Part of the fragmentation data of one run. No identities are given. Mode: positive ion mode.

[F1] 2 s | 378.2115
95.1261:12 97.1267:40 99.0898:65 111.1054:33 113.0621:30 115.0577:45 123.0977:25 127.1025:12 139.1328:13 141.1735:33 151.0973:10 153.0743:9 157.0152:50 158.9494:10 203.1925:10 248.1104:34 256.9022:9 315.2804:17 333.2263:10 343.2456:17 360.1411:92 361.1925:100

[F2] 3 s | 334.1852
99.0567:23 111.1471:15 113.0875:22 115.0406:28 123.1650:7 137.1761:7 139.1044:5 141.1115:7 149.1497:13 157.0596:13 167.1606:13 169.1472:21 171.1223:36 187.1263:6 189.2100:7 204.1389:9 215.1587:7 245.1893:5 257.1511:8 267.1804:7 299.2154:16 317.1737:100

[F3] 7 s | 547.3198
229.2513:13 245.1611:9 285.1032:13 341.2283:8 359.1361:10 374.2150:8 405.0423:8 415.2341:14 417.2758:38 427.2042:16 443.2570:10 449.0173:15 453.2796:8 459.2072:21 470.2769:12 471.3269:12 485.2928:8 487.2173:22 489.3446:10 512.2399:34 529.1489:100 530.2773:74

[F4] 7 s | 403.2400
123.0491:8 169.1291:7 197.2304:6 255.2235:13 271.1015:13 273.1689:6 283.2405:38 284.1694:9 291.2692:7 305.0594:15 311.1263:8 326.2512:6 329.2464:25 339.3972:8 343.3260:20 345.1583:10 357.2211:18 358.3193:11 359.3277:10 367.3400:24 385.2657:100 386.2849:100

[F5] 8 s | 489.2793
251.2501:8 255.1067:10 341.0688:11 357.2388:13 359.2136:28 369.2109:18 391.1544:14 401.2758:12 411.3069:9 412.2827:9 413.2346:14 426.4128:10 429.3195:20 431.2367:12 436.2216:12 443.3310:17 445.4656:10 454.2875:19 471.2216:100 472.3023:91 478.1197:13 480.8925:94

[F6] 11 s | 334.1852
99.1301:19 101.0445:26 109.1242:13 110.9973:14 113.1524:27 115.1340:23 125.0634:9 141.1634:13 149.0634:18 157.1833:15 167.1563:13 169.1401:24 171.1173:18 187.1067:7 215.1646:6 217.2639:6 257.2000:18 274.2608:12 289.3268:6 299.0652:17 316.2498:47 317.1655:100

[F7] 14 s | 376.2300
97.0776:10 99.0582:35 101.0521:5 111.0684:4 113.0537:8 126.9879:5 157.0466:53 169.0884:6 171.1034:5 246.2025:5 299.2325:6 313.1952:6 316.1929:5 331.2553:5 341.1532:36 358.2739:17 359.2060:100

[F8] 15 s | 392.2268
95.0746:8 97.0277:21 98.9862:33 109.0896:9 111.0734:10 113.0420:30 115.1189:21 123.0701:11 127.0625:12 149.1251:14 157.0598:42 169.1384:9 171.1302:11 262.2018:12 315.1808:8 329.0051:12 341.0960:9 346.2592:8 357.0059:43 373.3248:10 374.2286:53 375.1262:100

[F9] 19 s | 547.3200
269.1071:11 285.1832:13 341.1992:12 343.2217:17 357.2582:17 401.2957:13 415.2577:17 417.2468:69 427.2464:22 443.3555:16 449.1434:29 459.3675:29 470.3428:13 471.2571:13 487.3213:31 489.2246:22 512.4008:49 528.7592:52 529.4210:100 530.3018:84 536.3475:11 538.6526:16

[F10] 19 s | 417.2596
99.1273:9 113.0546:7 123.1072:9 139.1591:4 157.0932:7 169.1654:5 341.1833:12 355.1868:6 358.2185:6 373.2254:10 383.1433:24 401.0839:100

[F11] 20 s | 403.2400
197.2455:6 241.1700:6 255.1300:12 271.2277:11 283.2472:17 284.3045:7 305.1523:13 315.1564:5 325.1583:5 326.1778:7 329.1783:19 340.2978:6 343.2735:21 345.1560:10 357.2886:13 358.2609:10 359.1176:8 361.3318:6 367.2358:12 368.1668:10 385.1465:100 386.2652:78

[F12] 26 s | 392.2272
97.0465:15 99.0438:23 109.0798:6 111.1290:9 113.0609:22 115.0216:16 123.1531:10 125.0450:8 127.1262:6 131.1038:6 149.1076:6 157.0154:18 169.1985:7 171.1499:8 187.1786:6 329.2323:9 332.3730:6 341.2589:7 346.4105:5 357.2006:33 374.1369:58 375.1623:100

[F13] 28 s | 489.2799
123.1172:8 283.2408:8 285.1712:11 299.1234:10 359.3321:18 369.2391:15 385.2936:10 391.2171:12 401.3130:19 411.2832:8 412.2782:8 414.2014:8 415.1909:12 429.2195:18 431.3530:25 443.3114:16 453.5143:17 454.3511:24 471.2738:100 472.2105:73 478.1071:18 480.8750:71

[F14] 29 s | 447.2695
97.0998:12 99.0497:14 101.1354:9 109.0437:10 113.0509:12 115.0150:17 123.0511:15 141.1676:10 155.0240:6 157.0773:14 169.0942:25 187.1723:7 204.1365:7 301.2169:7 318.2786:35 371.1575:16 385.2752:7 397.3484:7 403.3865:7 413.2650:37 430.3736:33 431.2475:100

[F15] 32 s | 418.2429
97.0590:6 99.0639:9 111.0962:6 113.1254:9 123.1181:9 139.0702:5 157.0651:12 169.1536:4 171.0777:5 341.2159:17 355.2497:10 358.3176:6 373.2511:13 382.4006:5 383.1900:22 399.4451:6 400.3427:19 401.2134:100

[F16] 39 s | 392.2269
95.0321:6 97.0550:19 99.0207:24 111.0216:10 113.0031:27 115.1296:13 122.9961:12 125.0364:8 140.9907:9 149.0360:10 157.0551:26 169.1048:6 262.1833:7 317.2962:7 329.2794:16 332.1932:8 334.1982:7 341.1333:11 356.1993:6 357.1948:33 374.1779:62 375.1349:100

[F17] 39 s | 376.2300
97.1185:11 99.0122:37 111.0409:6 113.1019:9 115.1245:5 123.1580:6 141.0918:5 157.0493:44 169.1187:7 171.1676:5 215.1355:4 246.1835:5 299.1120:8 313.2703:6 316.1656:5 331.2072:8 341.0996:40 359.1828:100

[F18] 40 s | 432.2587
99.1064:5 111.0906:5 113.1226:5 123.0650:5 171.1546:5 275.0865:5 313.1772:5 321.0684:8 323.0135:6 335.0806:5 345.2792:10 370.2012:4 373.2166:14 375.3275:11 382.2652:5 387.2955:10 388.2809:5 389.2637:6 397.2965:12 398.1659:8 415.2380:76 416.2402:100

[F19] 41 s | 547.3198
359.2429:16 405.2845:12 416.4472:9 417.2308:52 427.2162:16 443.1993:12 447.2759:11 449.0768:27 459.2229:15 471.3236:10 473.3982:10 487.3222:32 489.2909:22 501.1167:10 503.3276:16 511.7253:12 512.3821:21 515.3793:10 528.7184:45 529.3669:100 530.2863:64 536.3646:10

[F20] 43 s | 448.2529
97.0534:13 99.0338:12 109.0619:13 111.1151:8 113.1013:8 115.0511:17 123.0447:11 125.0369:6 141.1771:8 157.0850:11 169.0484:24 187.1436:7 204.1996:8 301.1755:6 318.1922:34 371.1460:15 381.2120:7 385.2430:10 397.2564:7 413.2696:26 430.3375:24 431.2221:100

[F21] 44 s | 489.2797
123.0042:8 255.1300:7 269.1100:8 283.1639:8 299.2294:12 359.1970:18 369.1523:16 391.1052:15 401.2590:25 412.2100:16 415.1975:6 429.2438:15 431.3023:9 443.2556:10 444.3628:11 445.1695:11 454.2396:26 471.1862:100 472.2058:70 478.0450:6 480.7804:63 483.3779:6

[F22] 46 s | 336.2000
101.0815:8 111.1279:4 113.1083:6 115.0668:9 123.1418:7 131.0024:5 139.1627:4 141.1614:7 181.1328:3 222.1583:5 248.2746:4 276.2074:8 278.1563:6 285.2378:5 290.2239:5 292.2032:5 294.3255:4 300.1774:9 301.0531:4 318.2240:65 319.1917:28 336.1967:100

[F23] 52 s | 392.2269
97.1327:12 99.0638:26 101.1161:8 109.1084:7 111.1508:11 113.1127:17 115.0547:12 123.1500:8 127.0820:10 141.0015:9 149.0424:7 157.0498:25 169.1125:8 171.0565:8 280.1540:11 329.3166:9 332.2629:9 341.2551:7 356.3415:9 357.2223:27 374.1132:58 375.1392:100

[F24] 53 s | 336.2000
101.0787:15 109.1027:9 113.1318:9 123.1211:6 131.0298:6 184.9979:4 201.1937:5 222.1884:13 248.1918:10 249.3062:4 262.1241:5 276.1993:10 278.2310:4 292.3479:8 294.2339:5 301.1065:14 308.2709:4 318.1853:100 319.2636:51

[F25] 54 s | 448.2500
99.0526:16 109.0632:14 111.0257:9 113.1239:14 115.0737:16 123.0894:13 125.0909:10 141.1580:13 157.0594:15 169.0711:33 187.2066:8 204.1632:11 287.2596:7 318.2595:40 371.3238:11 381.3140:7 385.2484:10 397.1483:11 403.2548:7 413.2693:39 430.3446:23 431.2348:100

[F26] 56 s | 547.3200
137.1271:9 245.1549:14 255.0739:9 284.9067:8 343.2054:9 345.1694:12 415.1615:13 417.2693:47 427.3219:20 449.1207:34 459.3320:25 460.9605:10 471.2894:9 473.2630:12 484.3411:10 487.1418:32 489.3152:32 503.2986:14 512.3752:37 528.6924:32 529.3728:100 530.3702:61

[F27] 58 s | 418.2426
123.1276:9 127.1572:11 275.0187:11 293.1518:7 299.1333:9 305.1518:9 319.2165:7 321.1637:7 331.2877:8 342.2249:5 345.2078:8 357.1118:7 359.1406:26 361.2462:10 373.1735:16 374.3261:7 375.3467:6 383.0848:15 384.1252:14 391.1859:7 401.1759:100 402.1729:60

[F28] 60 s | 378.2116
85.1032:15 95.0312:11 97.0519:62 99.0261:67 111.1529:31 113.0942:44 115.0373:35 121.1320:10 123.1127:41 125.1113:9 131.0981:9 141.1671:20 142.0410:13 155.1638:11 157.1043:61 231.0564:18 248.0745:26 256.9560:9 318.2382:10 343.3688:24 360.1924:78 361.1718:100

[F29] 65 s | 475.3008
113.0124:8 123.1260:6 157.1109:6 215.1664:5 346.1850:11 399.1814:6 401.1696:5 413.3402:4 416.2506:5 425.2690:4 441.0725:20 457.7429:6 458.5128:13 459.2663:100 475.3050:36

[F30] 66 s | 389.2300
123.0425:6 235.1499:6 269.2470:5 289.1677:5 291.0413:9 293.2650:4 317.1523:7 326.1877:5 329.1990:13 331.2855:15 343.1822:10 344.2978:7 345.2300:6 347.3164:8 353.1881:12 354.1582:11 361.2414:7 371.1979:94 372.2109:100

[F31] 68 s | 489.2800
123.0130:7 255.0855:5 271.0826:5 285.0285:7 327.3567:5 329.2831:6 357.1459:6 359.2279:16 389.3116:5 401.2569:16 415.1228:9 425.3948:6 429.3080:17 431.1340:11 445.3580:6 453.4006:6 454.2991:12 470.3156:7 471.3683:60 472.2445:40 480.8163:63 489.2805:100

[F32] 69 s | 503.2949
195.1382:12 255.1569:8 283.1349:11 285.2234:8 286.1700:10 311.2452:12 371.2212:9 372.9052:23 383.2080:16 387.1028:11 404.9545:23 415.1725:9 427.2650:7 429.3337:7 443.2302:13 445.3288:15 457.2997:14 459.2896:10 468.2881:27 484.5594:14 485.2826:100 486.2867:86

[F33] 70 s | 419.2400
99.1003:5 235.2018:5 275.2616:5 293.2945:3 299.1624:3 303.2383:4 305.2286:5 321.1044:4 331.2185:5 345.2651:4 347.3385:4 359.2312:15 361.2292:6 373.3236:6 375.2893:7 377.1863:3 383.2597:7 384.2669:8 390.9535:4 401.2754:67 402.2171:38 419.2394:100

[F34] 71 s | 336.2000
99.1335:11 101.1244:9 113.0579:7 115.1338:14 123.0981:14 130.9969:10 178.1021:10 180.1746:5 181.1728:6 206.2154:6 222.2012:10 248.2606:8 262.1856:6 273.1646:6 276.1429:18 278.1511:14 285.1245:8 290.2050:6 300.2776:12 301.1750:13 318.2354:100 319.1301:51

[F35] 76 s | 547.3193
341.1953:10 343.2597:7 355.2761:8 361.3572:7 387.2568:9 417.3568:37 427.2469:14 449.2073:16 459.2914:16 470.2649:6 473.2796:6 485.3861:7 487.3665:20 489.4479:17 501.2962:7 503.3860:12 511.3104:12 512.3474:17 515.2736:6 529.2502:100 530.3384:55 538.5519:6

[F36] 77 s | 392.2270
97.1057:16 101.1180:7 111.1479:9 113.1212:29 115.0669:12 123.1184:12 127.0915:9 139.1426:9 149.0951:8 157.0692:25 167.1150:8 169.0413:9 171.1389:9 280.1898:7 329.3460:12 332.2477:14 341.2627:9 346.3208:7 347.1740:7 357.2041:29 374.1643:63 375.2004:100

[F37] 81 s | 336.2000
111.0871:9 113.0882:5 115.1427:9 123.1232:19 131.1336:12 181.0389:5 206.1998:6 215.2135:6 219.1906:6 222.1569:13 235.9064:7 248.2077:10 269.2668:6 274.3099:8 276.2983:9 278.1911:9 290.2058:9 291.1388:7 300.2367:15 301.1894:26 318.2280:100 319.2225:58

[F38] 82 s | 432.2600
99.1289:5 113.0746:7 123.0350:5 171.1075:5 302.3018:4 355.1510:4 381.2878:5 387.2081:4 397.2401:10 414.4226:12 415.2481:100

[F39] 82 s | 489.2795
123.0621:9 141.1379:10 269.1589:9 303.0739:8 319.1916:9 329.0352:8 357.2272:21 359.2409:29 369.1440:19 391.1137:19 401.2613:18 429.1969:26 431.3647:21 443.3756:12 444.4138:10 447.2495:10 453.4840:8 454.3582:21 471.3122:100 472.2192:78 478.0317:15 480.7482:90

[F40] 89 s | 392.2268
97.1241:20 99.1108:32 100.9570:10 109.0828:13 111.0743:14 113.0304:26 115.0363:15 123.1252:14 127.0646:13 131.0178:9 141.0590:9 149.0139:10 157.0250:28 262.1740:12 280.2407:10 329.1924:12 332.3068:10 341.1269:10 347.2532:10 357.2034:35 374.3807:79 375.2081:100

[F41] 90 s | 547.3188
123.1586:8 287.2198:6 303.1402:8 357.3243:12 359.1449:7 374.3873:7 415.3177:7 417.2260:40 427.1778:11 449.2441:13 459.2151:19 473.3005:12 485.4251:10 487.3515:21 489.2564:27 501.4427:11 503.3759:7 511.4868:9 512.4763:35 529.1895:100 530.2356:63 539.0024:7

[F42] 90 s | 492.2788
109.0577:7 111.0905:10 113.0661:13 115.0725:11 123.1551:20 125.0534:12 138.9524:7 141.1332:9 155.1310:6 157.1625:17 171.1277:7 362.2671:37 415.1825:12 417.1899:9 429.3464:13 432.2813:26 447.3327:8 456.4572:10 457.2590:32 474.3830:67 475.2677:100 483.6744:7

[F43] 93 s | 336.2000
97.1057:12 101.1404:5 109.1350:5 113.1264:5 131.1017:6 138.1385:6 139.1190:9 141.1659:5 159.1837:5 173.2015:5 222.1662:12 248.2432:5 273.3176:8 276.2307:9 278.1824:11 290.2200:9 291.1964:6 292.1483:5 300.1801:11 301.2723:10 318.2060:100 319.1491:49

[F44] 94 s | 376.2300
97.0955:11 99.0266:31 101.0544:4 109.1051:5 111.0933:6 113.1102:7 115.0698:6 123.0353:8 125.0467:5 141.1500:6 156.9838:50 169.1766:7 171.1102:6 299.1981:8 313.1826:5 331.1723:5 341.1019:38 359.1496:100

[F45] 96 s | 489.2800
169.1286:11 283.2112:10 298.8567:9 313.0656:11 341.1543:8 359.2133:18 369.2099:11 389.2500:9 391.1605:17 401.1406:19 413.1781:9 415.1675:14 429.3178:19 431.2639:16 443.1302:10 445.3212:14 453.0746:14 454.2864:34 471.2418:100 472.2046:98 477.9909:16 480.8094:64

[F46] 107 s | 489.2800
123.0593:10 245.2047:9 299.1778:8 357.1966:13 359.2396:22 369.1854:17 389.2541:12 391.0856:20 397.3737:9 401.1409:18 413.4294:11 414.4131:10 415.3712:9 429.0773:19 431.2901:20 443.3918:8 445.3647:14 453.2697:15 454.2707:19 471.3054:94 472.3715:92 480.8224:100

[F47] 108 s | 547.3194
169.0047:7 357.2884:8 361.3566:9 373.4271:8 401.2190:7 403.2239:9 417.1618:36 426.1283:10 427.2692:8 449.1756:21 459.3568:11 471.3086:7 487.2709:16 489.1882:23 501.3521:11 503.2682:7 511.4952:11 512.2696:18 529.1312:100 530.1996:60 538.8583:7 547.3132:88

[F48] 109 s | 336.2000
97.0745:15 99.0813:9 101.1288:13 111.1320:7 115.1451:18 123.1273:11 137.0970:11 159.0805:6 181.1734:7 222.1933:16 248.3070:8 273.2418:8 276.1062:21 278.2376:11 285.0966:6 290.2567:11 291.2976:8 293.3297:7 300.3086:19 301.2656:11 318.2601:100 319.2315:63

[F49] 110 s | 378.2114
97.0328:40 99.0365:68 111.0764:32 113.0776:34 115.0520:48 123.1213:21 125.0981:19 137.1526:21 139.1563:11 141.0176:37 142.1660:22 155.1402:21 157.0859:50 169.1606:10 171.1934:14 248.2188:45 290.1035:10 315.1619:12 318.2076:16 343.0886:26 360.2446:98 361.2523:100

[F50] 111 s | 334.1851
97.0248:19 99.0834:13 101.0590:25 109.1472:11 111.0781:14 115.0760:19 123.1078:11 127.0141:9 141.0739:8 149.0688:18 157.0606:14 167.1369:14 169.0993:21 171.0656:26 204.2104:10 215.1178:8 271.2053:8 274.1218:10 298.1660:9 299.1534:19 316.2387:33 317.1223:100

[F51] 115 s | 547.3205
123.0261:11 341.2105:8 345.2217:7 361.3471:11 403.3169:8 417.1515:45 427.2010:11 433.2806:11 447.3466:9 449.1371:10 459.3517:12 470.3180:7 485.3772:8 486.7529:9 487.3903:19 489.3625:23 501.3637:9 503.2880:14 511.4084:9 512.3516:25 529.1541:100 530.2732:56

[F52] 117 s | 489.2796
255.2043:8 269.1157:10 314.7040:7 329.2208:8 359.2636:13 369.1333:21 375.3040:8 379.3431:7 391.0974:9 401.2179:15 413.2279:9 415.2751:10 425.2664:7 429.2671:17 431.1944:15 443.4371:8 445.2498:10 453.2381:16 454.2203:24 471.2939:100 472.3267:84 480.7795:82

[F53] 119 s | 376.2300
97.1247:14 99.1222:46 109.0516:6 111.0237:9 113.0459:11 115.1562:11 123.1081:9 125.1249:7 141.0359:7 157.0890:58 169.1485:11 171.1381:4 229.1417:4 246.2273:5 299.1444:7 301.2391:4 313.2163:6 316.2376:6 317.3395:4 331.2055:8 341.1819:38 359.1884:100

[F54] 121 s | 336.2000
95.0436:9 113.1488:7 115.0734:14 123.1516:10 131.0981:5 137.0639:5 139.1630:5 157.1168:6 181.1997:5 195.2101:5 204.1554:6 222.1738:12 236.2385:5 248.1489:5 276.2074:9 285.2322:9 290.2382:7 291.3134:7 300.1944:7 301.2844:14 318.2288:100 319.2168:41

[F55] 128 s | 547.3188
123.0479:10 195.1416:10 303.1325:12 401.1018:9 417.3271:47 427.3030:13 449.1211:18 459.1793:21 470.2277:10 471.2627:12 473.2727:13 485.3893:10 487.2850:29 489.3389:25 501.2836:13 503.3994:14 511.5365:11 512.4137:35 528.8103:31 529.4811:100 530.3931:67 538.5649:12

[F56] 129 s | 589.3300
289.1950:12 399.2499:10 401.3231:10 459.1981:36 469.2773:7 490.9458:32 495.3274:9 501.2335:11 512.3918:8 513.4013:12 526.1786:8 527.4565:7 529.3738:23 531.3834:16 543.1656:7 545.3526:16 553.6188:12 554.4229:15 571.2194:68 572.2706:42 580.6174:14 589.3381:100

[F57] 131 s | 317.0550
171.1828:4 177.0001:6 240.1623:4 257.0067:5 271.0497:100 272.1303:5 281.2563:5 289.1178:55 299.0718:94 300.1401:24

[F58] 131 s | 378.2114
97.0256:29 99.0634:51 101.0626:14 109.1129:8 111.1509:25 113.0423:37 115.0668:30 123.1366:21 131.1476:11 139.1537:8 141.1483:25 142.1579:11 157.1075:28 248.1349:24 289.9668:8 318.2182:11 332.1995:13 333.0752:29 343.2364:20 360.1196:80 361.2253:74 378.2146:100

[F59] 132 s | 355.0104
123.1099:7 139.1411:6 153.1627:5 169.0946:5 195.2068:6 199.2153:6 209.1334:9 223.1375:7 239.1125:6 247.0837:8 255.2723:8 267.1696:12 277.2611:6 281.2759:12 293.0573:22 295.1279:30 297.1108:9 299.2078:8 309.1127:69 310.9067:8 319.3120:9 337.2210:100

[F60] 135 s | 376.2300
97.0906:10 99.0492:29 109.1404:4 111.1141:5 113.0780:7 115.0625:7 157.0677:38 169.2164:10 246.1991:4 299.1512:9 313.1882:10 316.2893:5 325.2642:4 331.2022:17 341.1406:37 357.2749:4 358.2697:26 359.1701:100

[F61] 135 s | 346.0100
112.0992:26 186.0086:5 186.0446:9 199.0161:5 212.0241:9 214.0398:11 229.9980:8 243.0060:20 258.0292:100 302.0190:76 346.0085:10

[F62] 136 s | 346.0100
258.0458:6 302.0652:100 328.3029:5 329.2079:20

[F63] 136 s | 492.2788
111.0762:2 113.0060:4 123.0673:4 125.0638:2 141.0516:2 153.1380:2 157.1025:4 169.0783:2 273.2353:2 362.3261:9 411.1516:2 415.2759:3 429.3050:5 432.3108:7 447.4006:4 448.3821:2 456.4839:2 457.2567:9 473.4173:4 474.3697:19 475.2545:22 492.2715:100

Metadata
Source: Homo sapiens
Acquired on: LTQ Velos ETD
This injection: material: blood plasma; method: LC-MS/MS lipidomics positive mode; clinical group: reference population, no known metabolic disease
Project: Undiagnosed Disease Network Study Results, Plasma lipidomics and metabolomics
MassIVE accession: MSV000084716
